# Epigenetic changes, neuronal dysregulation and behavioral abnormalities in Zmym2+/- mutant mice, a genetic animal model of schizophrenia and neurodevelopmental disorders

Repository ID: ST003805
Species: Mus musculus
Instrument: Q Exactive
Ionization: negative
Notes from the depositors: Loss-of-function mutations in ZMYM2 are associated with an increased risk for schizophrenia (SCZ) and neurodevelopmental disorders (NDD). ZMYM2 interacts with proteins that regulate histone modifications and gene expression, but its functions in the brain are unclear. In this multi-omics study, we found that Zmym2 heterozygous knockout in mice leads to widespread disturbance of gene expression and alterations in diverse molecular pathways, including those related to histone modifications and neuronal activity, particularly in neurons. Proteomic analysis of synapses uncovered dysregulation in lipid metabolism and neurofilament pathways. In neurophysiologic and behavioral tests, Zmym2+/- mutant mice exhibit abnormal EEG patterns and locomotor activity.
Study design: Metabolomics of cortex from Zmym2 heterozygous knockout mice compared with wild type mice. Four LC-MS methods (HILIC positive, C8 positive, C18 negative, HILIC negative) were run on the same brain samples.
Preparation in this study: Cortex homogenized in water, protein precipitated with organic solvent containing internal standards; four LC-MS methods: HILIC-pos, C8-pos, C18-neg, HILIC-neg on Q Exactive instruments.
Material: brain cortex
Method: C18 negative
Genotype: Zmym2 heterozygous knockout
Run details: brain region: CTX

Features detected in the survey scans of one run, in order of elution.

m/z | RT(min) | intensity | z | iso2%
365.885 | 0.62 | 4.9e5 | - | -
433.021 | 0.62 | 4.1e5 | - | -
346.879 | 0.62 | 3.5e5 | - | -
381.859 | 0.62 | 3.2e5 | - | -
145.949 | 0.63 | 1.0e6 | - | -
788.768 | 0.63 | 5.8e5 | 1 | 35
384.935 | 0.63 | 4.4e5 | - | -
532.956 | 0.63 | 4.2e5 | - | -
477.001 | 0.63 | 3.9e5 | - | -
464.969 | 0.63 | 3.8e5 | - | -
600.943 | 0.63 | 3.8e5 | - | -
393.040 | 0.63 | 3.6e5 | - | -
492.975 | 0.63 | 3.4e5 | - | -
636.818 | 0.63 | 1.4e6 | 1 | 25
536.883 | 0.63 | 3.2e5 | - | -
560.962 | 0.63 | 3.1e5 | - | -
802.782 | 0.63 | 3.1e5 | - | -
548.929 | 0.63 | 3.0e5 | - | -
316.947 | 0.64 | 2.3e6 | 1 | -
400.908 | 0.64 | 2.0e6 | - | -
720.780 | 0.64 | 1.5e6 | 1 | 31
804.741 | 0.64 | 1.2e6 | 1 | 36
414.924 | 0.64 | 6.5e5 | - | -
448.995 | 0.64 | 5.9e5 | - | -
620.844 | 0.64 | 5.3e5 | - | -
257.065 | 0.64 | 5.2e5 | - | -
482.911 | 0.64 | 4.6e5 | - | -
516.982 | 0.64 | 3.8e5 | - | -
409.014 | 0.64 | 3.5e5 | - | -
616.917 | 0.64 | 3.4e5 | - | -
552.857 | 0.64 | 1.5e6 | 1 | 17
468.896 | 0.64 | 9.9e5 | 1 | -
738.752 | 0.64 | 9.2e5 | 1 | -
570.829 | 0.64 | 7.7e5 | - | -
263.097 | 0.64 | 6.5e5 | - | -
818.757 | 0.64 | 4.9e5 | - | -
333.925 | 0.64 | 4.4e5 | - | -
704.806 | 0.65 | 6.1e5 | - | -
768.742 | 0.65 | 4.8e5 | - | -
756.724 | 0.65 | 2.9e5 | - | -
820.715 | 0.65 | 1.4e6 | 1 | 51
654.790 | 0.65 | 9.0e5 | - | -
650.834 | 0.65 | 7.1e5 | - | -
262.976 | 0.66 | 1.4e6 | - | -
566.872 | 0.66 | 5.8e5 | - | -
286.864 | 0.66 | 5.3e5 | - | -
486.867 | 0.66 | 5.2e5 | - | -
334.919 | 0.66 | 4.5e5 | - | -
752.767 | 0.66 | 4.2e5 | - | -
688.737 | 0.66 | 3.8e5 | - | -
362.911 | 0.66 | 3.0e6 | 1 | 14
514.859 | 0.66 | 2.7e6 | 1 | 21
736.754 | 0.66 | 2.3e6 | 1 | -
768.702 | 0.66 | 2.2e6 | 1 | 54
614.794 | 0.66 | 2.2e6 | 1 | 33
430.898 | 0.66 | 1.8e6 | 1 | 18
346.937 | 0.66 | 1.7e6 | 1 | 6
582.846 | 0.66 | 1.6e6 | 1 | 20
666.808 | 0.66 | 1.3e6 | - | -
836.689 | 0.66 | 1.2e6 | 1 | 53
498.885 | 0.66 | 1.2e6 | - | -
750.769 | 0.66 | 1.2e6 | - | -
612.836 | 0.66 | 8.3e5 | - | -
528.875 | 0.66 | 7.9e5 | - | -
628.810 | 0.66 | 7.2e5 | - | -
700.754 | 0.66 | 6.9e5 | - | -
734.795 | 0.66 | 6.5e5 | - | -
684.780 | 0.66 | 6.4e5 | - | -
596.862 | 0.66 | 5.7e5 | - | -
330.963 | 0.66 | 5.7e5 | - | -
376.926 | 0.66 | 5.4e5 | - | -
696.798 | 0.66 | 5.2e5 | - | -
680.824 | 0.66 | 4.8e5 | - | -
712.771 | 0.66 | 4.2e5 | - | -
512.901 | 0.66 | 4.2e5 | - | -
780.759 | 0.66 | 4.1e5 | - | -
444.914 | 0.66 | 4.1e5 | - | -
360.953 | 0.66 | 3.7e5 | - | -
644.784 | 0.66 | 3.5e5 | - | -
292.965 | 0.66 | 3.5e5 | - | -
716.727 | 0.66 | 3.4e5 | - | -
569.833 | 0.66 | 3.3e5 | - | -
278.949 | 0.67 | 2.9e6 | 1 | 7
378.885 | 0.67 | 2.5e6 | 1 | 22
294.923 | 0.67 | 2.5e6 | 1 | 14
446.872 | 0.67 | 2.3e6 | 1 | 23
598.820 | 0.67 | 2.2e6 | 1 | 36
682.782 | 0.67 | 1.8e6 | - | -
546.807 | 0.67 | 1.7e6 | 1 | 40
462.846 | 0.67 | 1.7e6 | - | -
142.975 | 0.67 | 1.6e6 | - | -
698.756 | 0.67 | 1.6e6 | - | -
548.765 | 0.67 | 1.6e6 | - | -
766.743 | 0.67 | 1.2e6 | 1 | -
782.717 | 0.67 | 9.8e5 | 1 | 54
194.988 | 0.67 | 9.6e5 | - | -
210.962 | 0.67 | 9.1e5 | - | -
544.848 | 0.67 | 7.4e5 | - | -
834.731 | 0.67 | 6.1e5 | 1 | -
460.888 | 0.67 | 6.0e5 | - | -
478.820 | 0.67 | 5.7e5 | - | -
464.843 | 0.67 | 5.6e5 | - | -
562.781 | 0.67 | 5.2e5 | - | -
476.861 | 0.67 | 4.7e5 | - | -
560.823 | 0.67 | 4.5e5 | - | -
798.691 | 0.67 | 4.3e5 | - | -
536.788 | 0.67 | 3.7e5 | - | -
214.919 | 0.67 | 3.6e5 | - | -
772.699 | 0.67 | 3.4e5 | - | -
520.814 | 0.67 | 3.3e5 | - | -
630.807 | 0.67 | 3.0e5 | - | -
700.714 | 0.67 | 1.9e6 | 1 | 46
784.676 | 0.67 | 1.2e6 | 1 | 52
630.768 | 0.67 | 1.1e6 | - | -
394.858 | 0.67 | 9.4e5 | - | -
714.729 | 0.67 | 6.8e5 | - | -
632.766 | 0.67 | 5.7e5 | - | -
716.689 | 0.67 | 4.4e5 | - | -
392.900 | 0.67 | 4.2e5 | - | -
620.749 | 0.67 | 3.7e5 | - | -
604.775 | 0.67 | 3.2e5 | - | -
800.689 | 0.67 | 3.1e5 | - | -
308.939 | 0.67 | 3.1e5 | - | -
212.920 | 0.68 | 2.6e6 | - | -
464.804 | 0.68 | 2.0e6 | 1 | 37
310.897 | 0.68 | 1.0e6 | - | -
709.850 | 0.68 | 8.4e5 | - | -
632.726 | 0.68 | 8.0e5 | - | -
550.763 | 0.68 | 7.8e5 | - | -
634.725 | 0.68 | 4.4e5 | - | -
421.927 | 0.68 | 2.8e6 | 1 | 23
337.966 | 0.68 | 2.8e6 | - | -
405.953 | 0.68 | 2.6e6 | 1 | 12
573.875 | 0.68 | 2.3e6 | 1 | 32
489.914 | 0.68 | 2.1e6 | 1 | 23
505.888 | 0.68 | 2.0e6 | 1 | 30
657.836 | 0.68 | 1.8e6 | 1 | 37
589.849 | 0.68 | 1.8e6 | - | -
557.901 | 0.68 | 1.5e6 | - | -
641.862 | 0.68 | 1.5e6 | - | -
741.798 | 0.68 | 1.3e6 | 1 | 44
725.824 | 0.68 | 1.3e6 | - | -
473.940 | 0.68 | 1.3e6 | - | -
673.810 | 0.68 | 1.2e6 | - | -
809.786 | 0.68 | 9.3e5 | - | -
238.030 | 0.68 | 9.1e5 | - | -
306.018 | 0.68 | 8.3e5 | - | -
625.888 | 0.68 | 7.4e5 | - | -
757.772 | 0.68 | 7.3e5 | - | -
541.927 | 0.68 | 7.1e5 | - | -
825.760 | 0.68 | 6.7e5 | - | -
591.847 | 0.68 | 6.5e5 | - | -
793.812 | 0.68 | 6.5e5 | - | -
671.852 | 0.68 | 6.0e5 | - | -
587.890 | 0.68 | 5.8e5 | - | -
605.822 | 0.68 | 5.6e5 | - | -
675.808 | 0.68 | 5.5e5 | - | -
269.978 | 0.68 | 5.2e5 | - | -
655.878 | 0.68 | 5.2e5 | - | -
603.863 | 0.68 | 4.9e5 | - | -
643.861 | 0.68 | 4.8e5 | - | -
419.968 | 0.68 | 4.7e5 | - | -
827.758 | 0.68 | 4.5e5 | - | -
503.930 | 0.68 | 4.5e5 | - | -
811.785 | 0.68 | 4.5e5 | - | -
571.916 | 0.68 | 4.5e5 | - | -
739.839 | 0.68 | 4.4e5 | - | -
435.942 | 0.68 | 4.2e5 | - | -
755.813 | 0.68 | 4.1e5 | - | -
759.770 | 0.68 | 4.0e5 | - | -
727.822 | 0.68 | 4.0e5 | - | -
559.899 | 0.68 | 3.7e5 | - | -
689.785 | 0.68 | 3.4e5 | - | -
457.967 | 0.68 | 3.4e5 | - | -
777.837 | 0.68 | 3.3e5 | - | -
302.838 | 0.68 | 3.2e5 | - | -
519.903 | 0.68 | 3.2e5 | - | -
523.860 | 0.68 | 3.1e5 | - | -
439.898 | 0.68 | 3.0e5 | - | -
321.992 | 0.69 | 2.1e6 | - | -
353.939 | 0.69 | 1.2e6 | - | -
389.979 | 0.69 | 1.2e6 | - | -
437.900 | 0.69 | 1.2e6 | - | -
254.004 | 0.69 | 1.1e6 | - | -
521.862 | 0.69 | 7.6e5 | - | -
546.971 | 0.69 | 4.9e5 | - | -
463.011 | 0.69 | 4.6e5 | - | -
630.933 | 0.69 | 4.6e5 | - | -
714.894 | 0.69 | 4.3e5 | - | -
478.984 | 0.69 | 3.8e5 | - | -
395.023 | 0.69 | 3.4e5 | - | -
227.101 | 0.69 | 1.2e6 | - | -
194.103 | 0.69 | 1.0e6 | - | -
243.075 | 0.69 | 4.3e5 | - | -
206.103 | 0.69 | 3.6e5 | - | -
365.972 | 0.70 | 2.3e6 | - | -
255.107 | 0.70 | 2.1e6 | - | -
242.078 | 0.70 | 1.8e6 | - | -
156.028 | 0.70 | 1.3e6 | - | -
288.083 | 0.70 | 3.5e5 | - | -
251.161 | 0.70 | 3.0e5 | - | -
229.023 | 0.70 | 2.8e6 | - | -
215.039 | 0.70 | 1.8e6 | - | -
241.091 | 0.70 | 1.5e6 | - | -
112.052 | 0.70 | 1.5e6 | - | -
231.013 | 0.70 | 1.3e6 | - | -
478.061 | 0.70 | 8.0e5 | - | -
257.066 | 0.70 | 6.7e5 | - | -
533.104 | 0.70 | 4.6e5 | - | -
154.947 | 0.70 | 4.1e5 | - | -
463.036 | 0.70 | 3.7e5 | - | -
172.958 | 0.70 | 3.3e5 | - | -
302.100 | 0.70 | 3.0e5 | - | -
230.039 | 0.71 | 2.7e6 | - | -
308.063 | 0.71 | 2.6e6 | - | -
324.036 | 0.71 | 2.3e6 | - | -
254.088 | 0.71 | 1.2e6 | - | -
268.103 | 0.71 | 1.2e6 | - | -
289.115 | 0.71 | 6.7e5 | - | -
280.103 | 0.71 | 5.5e5 | - | -
189.066 | 0.71 | 4.5e5 | - | -
383.113 | 0.71 | 3.6e5 | - | -
402.150 | 0.71 | 2.7e6 | - | -
299.096 | 0.71 | 2.7e6 | - | -
261.131 | 0.71 | 2.3e6 | - | -
277.058 | 0.71 | 2.2e6 | - | -
292.058 | 0.71 | 2.1e6 | - | -
276.131 | 0.71 | 2.0e6 | - | -
291.131 | 0.71 | 1.9e6 | - | -
275.124 | 0.71 | 1.7e6 | - | -
286.081 | 0.71 | 1.7e6 | - | -
664.288 | 0.71 | 1.7e6 | - | -
293.032 | 0.71 | 1.6e6 | - | -
315.071 | 0.71 | 1.6e6 | - | -
533.219 | 0.71 | 1.4e6 | - | -
308.032 | 0.71 | 1.4e6 | - | -
303.012 | 0.71 | 1.3e6 | - | -
590.265 | 0.71 | 1.3e6 | - | -
575.266 | 0.71 | 1.3e6 | - | -
392.201 | 0.71 | 1.3e6 | - | -
109.041 | 0.71 | 1.2e6 | - | -
334.125 | 0.71 | 1.2e6 | - | -
174.088 | 0.71 | 1.2e6 | - | -
407.200 | 0.71 | 1.1e6 | - | -
241.059 | 0.71 | 1.1e6 | - | -
189.088 | 0.71 | 1.1e6 | - | -
154.062 | 0.71 | 1.1e6 | - | -
113.035 | 0.71 | 9.2e5 | - | -
105.038 | 0.71 | 8.9e5 | - | -
444.197 | 0.71 | 8.8e5 | - | -
487.177 | 0.71 | 7.3e5 | - | -
173.093 | 0.71 | 7.1e5 | - | -
321.130 | 0.71 | 6.9e5 | - | -
266.088 | 0.71 | 6.7e5 | - | -
101.072 | 0.71 | 6.5e5 | - | -
221.060 | 0.71 | 5.2e5 | - | -
155.046 | 0.71 | 5.0e5 | - | -
258.038 | 0.71 | 4.9e5 | - | -
287.101 | 0.71 | 4.8e5 | - | -
633.123 | 0.71 | 4.6e5 | - | -
618.169 | 0.71 | 4.3e5 | - | -
302.064 | 0.71 | 4.3e5 | - | -
472.178 | 0.71 | 3.8e5 | - | -
387.164 | 0.71 | 3.1e5 | - | -
287.008 | 0.71 | 2.9e6 | - | -
328.127 | 0.71 | 2.9e6 | 1 | -
281.030 | 0.71 | 2.8e6 | - | -
585.215 | 0.71 | 2.1e6 | - | -
779.354 | 0.71 | 2.0e6 | - | -
302.982 | 0.71 | 1.7e6 | - | -
293.042 | 0.71 | 1.5e6 | - | -
189.051 | 0.71 | 1.5e6 | - | -
229.082 | 0.71 | 1.3e6 | - | -
117.019 | 0.71 | 1.1e6 | - | -
309.016 | 0.71 | 1.1e6 | - | -
181.029 | 0.71 | 9.6e5 | - | -
233.077 | 0.71 | 9.1e5 | - | -
454.147 | 0.71 | 8.8e5 | - | -
320.075 | 0.71 | 8.2e5 | - | -
239.016 | 0.71 | 8.2e5 | - | -
239.077 | 0.71 | 7.8e5 | - | -
716.285 | 0.71 | 7.0e5 | - | -
203.067 | 0.71 | 5.8e5 | - | -
72.993 | 0.71 | 5.8e5 | - | -
315.081 | 0.71 | 5.7e5 | - | -
280.026 | 0.71 | 4.6e5 | - | -
219.062 | 0.71 | 4.6e5 | - | -
470.130 | 0.71 | 4.3e5 | - | -
385.146 | 0.71 | 4.2e5 | - | -
794.209 | 0.71 | 3.4e5 | - | -
257.114 | 0.71 | 3.0e5 | - | -
569.211 | 0.72 | 2.6e6 | - | -
261.072 | 0.72 | 2.6e6 | - | -
305.068 | 0.72 | 2.2e6 | 2 | -
527.164 | 0.72 | 2.2e6 | - | -
386.146 | 0.72 | 2.2e6 | - | -
255.076 | 0.72 | 1.5e6 | - | -
329.111 | 0.72 | 1.5e6 | - | -
270.076 | 0.72 | 1.3e6 | - | -
438.142 | 0.72 | 9.3e5 | - | -
160.061 | 0.72 | 7.7e5 | - | -
242.051 | 0.72 | 7.6e5 | - | -
287.064 | 0.72 | 7.4e5 | - | -
459.139 | 0.72 | 6.7e5 | - | -
252.065 | 0.72 | 6.6e5 | - | -
405.040 | 0.72 | 6.3e5 | - | -
161.045 | 0.72 | 6.3e5 | - | -
215.032 | 0.72 | 5.5e5 | - | -
579.161 | 0.72 | 5.3e5 | - | -
326.109 | 0.72 | 4.4e5 | - | -
288.974 | 0.72 | 3.8e5 | - | -
400.139 | 0.72 | 3.6e5 | - | -
292.115 | 0.72 | 3.4e5 | - | -
306.067 | 0.72 | 3.3e5 | - | -
296.037 | 0.72 | 3.0e5 | - | -
145.810 | 0.72 | 3.0e5 | - | -
380.091 | 0.72 | 2.1e6 | - | -
448.092 | 0.72 | 2.1e6 | - | -
563.156 | 0.72 | 1.8e6 | - | -
106.981 | 0.72 | 1.7e6 | - | -
652.179 | 0.72 | 1.1e6 | - | -
694.226 | 0.72 | 9.4e5 | - | -
777.193 | 0.72 | 8.3e5 | - | -
507.149 | 0.72 | 7.8e5 | - | -
704.175 | 0.72 | 7.8e5 | - | -
521.109 | 0.72 | 7.7e5 | - | -
186.970 | 0.72 | 7.6e5 | - | -
746.222 | 0.72 | 6.6e5 | - | -
488.161 | 0.72 | 5.4e5 | - | -
662.129 | 0.72 | 5.4e5 | - | -
621.208 | 0.72 | 5.4e5 | - | -
829.189 | 0.72 | 4.5e5 | - | -
146.283 | 0.72 | 3.6e5 | - | -
122.985 | 0.72 | 3.1e5 | - | -
646.123 | 0.73 | 1.8e6 | 1 | -
761.189 | 0.73 | 1.7e6 | - | -
346.986 | 0.73 | 1.5e6 | - | -
736.158 | 0.73 | 1.2e6 | - | -
740.168 | 0.73 | 8.7e5 | - | -
386.130 | 0.73 | 8.5e5 | - | -
819.241 | 0.73 | 7.8e5 | - | -
615.153 | 0.73 | 6.7e5 | - | -
81.953 | 0.73 | 6.2e5 | - | -
381.109 | 0.73 | 5.7e5 | - | -
302.073 | 0.73 | 5.2e5 | - | -
612.114 | 0.73 | 5.2e5 | - | -
815.184 | 0.73 | 4.4e5 | - | -
446.958 | 0.73 | 3.6e5 | - | -
106.605 | 0.73 | 3.1e5 | - | -
515.054 | 0.73 | 2.2e6 | - | -
813.186 | 0.73 | 1.6e6 | - | -
771.139 | 0.73 | 1.6e6 | - | -
304.070 | 0.73 | 7.9e5 | - | -
390.040 | 0.73 | 7.1e5 | - | -
335.994 | 0.73 | 7.0e5 | - | -
603.071 | 0.73 | 7.0e5 | - | -
394.102 | 0.73 | 5.6e5 | - | -
461.008 | 0.73 | 5.5e5 | - | -
180.059 | 0.73 | 5.2e5 | - | -
368.058 | 0.73 | 4.4e5 | - | -
655.068 | 0.73 | 3.4e5 | - | -
557.101 | 0.74 | 2.5e6 | - | -
550.094 | 0.74 | 1.5e6 | - | -
89.043 | 0.74 | 1.0e6 | - | -
698.120 | 0.74 | 8.5e5 | - | -
293.098 | 0.74 | 6.5e5 | - | -
260.088 | 0.74 | 6.4e5 | - | -
358.032 | 0.74 | 5.4e5 | - | -
642.066 | 0.74 | 4.8e5 | - | -
206.960 | 0.74 | 3.5e5 | - | -
315.095 | 0.74 | 3.1e5 | - | -
436.112 | 0.74 | 3.0e5 | - | -
181.984 | 0.74 | 3.0e5 | - | -
807.131 | 0.74 | 2.5e6 | 1 | 30
125.004 | 0.74 | 2.2e6 | - | -
640.069 | 0.74 | 2.2e6 | - | -
133.027 | 0.74 | 1.2e6 | - | -
385.103 | 0.74 | 5.5e5 | - | -
286.060 | 0.74 | 5.4e5 | - | -
559.098 | 0.74 | 4.6e5 | - | -
259.954 | 0.74 | 4.3e5 | - | -
245.971 | 0.74 | 3.9e5 | - | -
765.084 | 0.75 | 2.6e6 | 1 | 26
399.118 | 0.75 | 2.1e6 | - | -
274.104 | 0.75 | 1.6e6 | - | -
116.072 | 0.75 | 1.3e6 | - | -
279.083 | 0.75 | 1.0e6 | - | -
250.020 | 0.75 | 7.8e5 | - | -
265.067 | 0.75 | 7.6e5 | - | -
328.081 | 0.75 | 6.8e5 | - | -
503.042 | 0.75 | 5.3e5 | - | -
656.072 | 0.75 | 4.5e5 | - | -
728.086 | 0.75 | 4.2e5 | - | -
132.234 | 0.75 | 3.2e5 | - | -
781.089 | 0.75 | 3.0e5 | - | -
257.044 | 0.75 | 1.8e6 | - | -
345.097 | 0.75 | 1.1e6 | - | -
441.945 | 0.75 | 8.3e5 | - | -
114.056 | 0.75 | 7.8e5 | - | -
372.114 | 0.75 | 6.6e5 | - | -
